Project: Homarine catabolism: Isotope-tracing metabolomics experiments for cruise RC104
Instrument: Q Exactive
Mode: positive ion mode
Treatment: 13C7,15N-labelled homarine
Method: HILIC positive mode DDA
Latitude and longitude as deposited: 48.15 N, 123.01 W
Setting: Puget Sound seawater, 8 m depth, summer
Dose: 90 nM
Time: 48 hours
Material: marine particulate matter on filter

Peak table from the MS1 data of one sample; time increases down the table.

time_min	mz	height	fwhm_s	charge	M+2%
14.65	711.987	4.3e4	17	-	-
14.65	712.952	3.1e4	24	-	-
14.65	535.506	2.8e4	11	-	-
14.65	336.001	2.7e4	6	-	-
14.65	700.855	2.1e4	20	-	-
14.65	369.955	1.8e4	24	-	-
14.65	536.504	1.8e4	14	-	-
14.65	111.541	1.7e4	15	-	-
14.65	102.536	1.7e4	61	-	-
14.65	600.888	1.6e4	14	-	-
14.65	579.871	1.5e4	14	-	-
14.65	81.521	1.4e4	21	-	-
14.65	409.969	1.4e4	19	-	-
14.65	621.034	1.2e4	16	-	-
14.65	222.967	1.1e4	39	-	-
14.65	178.122	8.5e3	58	-	-
14.68	262.034	5.9e4	38	-	-
14.68	294.938	4.6e4	30	-	-
14.68	597.958	4.2e4	27	-	-
14.68	252.964	4.0e4	30	-	-
14.68	598.892	3.9e4	26	-	-
14.68	596.993	3.8e4	16	-	-
14.68	713.886	3.7e4	20	-	-
14.68	231.994	3.5e4	17	-	-
14.68	699.905	3.4e4	24	-	-
14.68	310.952	3.4e4	24	-	-
14.68	577.972	3.3e4	20	-	-
14.68	395.951	3.1e4	26	-	-
14.68	205.001	2.5e4	39	-	-
14.68	462.979	2.3e4	14	-	-
14.68	510.846	2.1e4	35	-	-
14.68	367.007	1.8e4	20	-	-
14.68	252.013	1.8e4	23	-	-
14.68	708.496	1.7e4	11	-	-
14.68	239.018	1.5e4	34	-	-
14.68	280.957	1.5e4	32	-	-
14.68	347.984	1.3e4	23	-	-
14.68	343.295	1.2e4	74	-	-
14.68	367.015	1.1e4	12	-	-
14.68	133.426	1.1e4	14	-	-
14.68	699.807	8.6e3	31	-	-
14.70	494.868	7.1e4	40	1	42
14.70	103.051	5.4e4	24	-	-
14.70	483.899	5.4e4	26	-	-
14.70	133.037	5.4e4	16	-	-
14.70	161.970	4.4e4	42	-	-
14.70	765.994	4.0e4	6	1	-
14.70	232.999	3.2e4	18	-	-
14.70	177.948	2.6e4	40	-	-
14.70	248.047	2.5e4	8	-	-
14.70	422.898	2.4e4	46	-	-
14.70	436.879	1.9e4	29	-	-
14.70	625.839	1.8e4	40	-	-
14.70	585.862	1.7e4	16	-	-
14.70	247.020	1.7e4	36	-	-
14.70	875.444	1.6e4	10	-	-
14.70	701.955	1.6e4	11	-	-
14.70	760.450	1.6e4	11	-	-
14.70	874.446	1.5e4	27	-	-
14.70	236.074	1.5e4	42	-	-
14.70	461.927	1.3e4	42	-	-
14.70	203.994	1.3e4	43	-	-
14.70	599.954	1.1e4	12	-	-
14.70	83.066	1.1e4	28	-	-
14.70	295.988	9.7e3	22	-	-
14.70	270.975	9.5e3	11	-	-
14.72	420.901	6.4e4	68	-	-
14.72	264.013	4.6e4	39	-	-
14.72	584.911	3.2e4	23	-	-
14.72	880.987	2.6e4	11	-	-
14.72	816.948	2.3e4	11	-	-
14.72	828.880	1.8e4	18	-	-
14.72	477.905	1.8e4	41	-	-
14.72	296.935	1.6e4	16	-	-
14.72	159.030	1.6e4	28	-	-
14.72	368.959	1.5e4	15	-	-
14.72	370.902	1.3e4	22	-	-
14.72	512.895	1.1e4	13	-	-
14.72	395.959	1.1e4	12	-	-
14.72	355.368	1.1e4	27	-	-
14.72	568.835	1.0e4	11	-	-
14.72	103.551	8.9e3	18	-	-
14.74	246.028	3.7e4	44	-	-
14.74	136.062	3.3e4	60	-	-
14.74	247.024	2.2e4	37	-	-
14.74	278.968	2.1e4	29	-	-
14.74	391.046	1.5e4	24	-	-
14.74	340.944	1.3e4	41	-	-
14.74	222.987	1.3e4	33	-	-
14.74	293.945	1.2e4	35	-	-
14.74	484.960	1.1e4	14	-	-
14.74	77.039	1.0e4	133	-	-
14.74	145.985	9.9e3	23	-	-
14.74	172.116	9.6e3	12	-	-
14.74	584.813	9.4e3	11	-	-
14.74	198.128	8.5e3	32	-	-
14.76	95.050	5.6e4	15	-	-
14.76	133.018	4.2e4	16	-	-
14.76	222.011	2.4e4	33	-	-
14.76	179.981	2.1e4	15	-	-
14.76	700.869	1.5e4	10	-	-
14.76	100.040	1.4e4	26	-	-
14.76	128.071	1.4e4	8	-	-
14.76	147.092	1.3e4	43	-	-
14.76	251.915	1.3e4	32	-	-
14.76	206.990	1.2e4	21	-	-
14.76	186.185	1.1e4	31	-	-
14.76	576.976	1.0e4	13	-	-
14.76	297.056	1.0e4	11	-	-
14.76	153.051	9.4e3	14	-	-
14.78	115.060	2.1e4	45	-	-
14.78	263.994	1.6e4	44	-	-
14.78	72.085	8.9e3	29	-	-
14.78	163.968	7.7e3	20	-	-
14.81	216.094	2.0e4	28	-	-
14.81	551.872	1.5e4	29	-	-
14.81	180.073	1.4e4	28	-	-
14.81	450.896	1.2e4	6	-	-
14.81	83.056	1.0e4	33	-	-
14.81	72.078	9.3e3	36	-	-
14.82	277.199	3.5e4	429	-	-
14.82	115.557	2.9e4	29	-	-
14.82	205.994	1.3e4	27	-	-
14.84	135.047	1.2e4	27	-	-
14.84	181.163	9.6e3	12	-	-
14.84	187.126	8.9e3	15	-	-
14.84	74.093	8.6e3	37	-	-
14.84	142.004	8.3e3	14	-	-
14.87	421.902	1.9e4	45	-	-
14.87	205.998	1.2e4	42	-	-
14.87	416.079	1.1e4	24	-	-
14.87	173.021	8.9e3	9	-	-
14.87	175.123	8.4e3	17	-	-
14.89	230.084	1.1e4	13	-	-
14.89	89.060	1.0e4	47	-	-
14.91	106.053	9.5e3	136	-	-
14.93	512.895	8.4e3	8	-	-
14.93	73.077	7.7e3	51	-	-
14.95	217.089	2.4e4	144	-	-
14.95	96.045	1.4e4	34	-	-
14.95	101.035	9.5e3	105	-	-
14.97	214.109	1.1e4	13	-	-
15.00	392.287	1.2e4	33	-	-
15.00	111.541	8.3e3	19	-	-
15.00	158.986	7.7e3	39	-	-
15.02	128.071	1.0e4	26	-	-
15.02	74.101	8.4e3	14	-	-
15.04	123.049	2.6e4	20	-	-
15.04	266.977	2.1e4	32	-	-
15.04	164.080	1.3e4	12	-	-
15.04	145.108	1.0e4	65	-	-
15.04	234.185	8.9e3	49	-	-
15.07	240.142	7.7e3	19	-	-
15.09	130.050	1.4e4	40	-	-
15.09	313.143	1.1e4	98	-	-
15.09	172.116	1.0e4	279	-	-
15.09	88.113	9.0e3	24	-	-
15.09	132.102	8.8e3	97	-	-
15.11	167.043	9.4e3	187	-	-
15.13	95.050	5.4e4	19	-	-
15.13	65.027	8.3e3	15	-	-
15.16	585.874	1.9e4	19	-	-
15.16	202.085	1.7e4	11	-	-
15.18	123.032	2.8e4	16	-	-
15.18	164.053	1.5e4	15	-	-
15.18	163.075	9.1e3	17	-	-
15.18	398.910	8.2e3	10	-	-
15.20	194.084	6.8e4	157	-	-
15.20	215.081	6.4e4	13	-	-
15.20	396.913	3.6e4	71	-	-
15.20	189.090	3.5e4	10	-	-
15.20	493.957	1.3e4	17	-	-
15.20	472.877	1.0e4	59	-	-
15.20	499.824	1.0e4	24	-	-
15.23	103.087	4.1e4	114	-	-
15.23	270.148	2.7e4	10	-	-
15.23	520.355	1.3e4	10	-	-
15.23	516.850	1.1e4	24	-	-
15.25	182.033	6.6e4	27	-	-
15.25	257.153	2.3e4	15	-	-
15.25	386.931	1.8e4	50	-	-
15.25	272.142	1.2e4	74	-	-
15.25	302.944	8.5e3	20	-	-
15.25	117.102	8.0e3	72	-	-
15.25	161.014	7.8e3	28	-	-
15.25	138.055	7.7e3	8	-	-
15.27	123.049	3.2e4	10	-	-
15.27	142.938	2.0e4	71	-	-
15.27	164.080	1.5e4	8	-	-
15.27	170.027	1.1e4	31	-	-
15.27	274.274	1.1e4	268	-	-
15.27	139.028	9.1e3	8	-	-
15.27	83.066	8.6e3	10	-	-
15.27	72.085	8.6e3	8	-	-
15.27	74.101	7.9e3	10	-	-
15.30	379.938	1.5e4	56	-	-
15.30	142.048	1.3e4	27	-	-
15.30	168.050	8.7e3	137	-	-
15.30	419.989	7.7e3	8	-	-
15.32	400.911	1.8e4	61	-	-
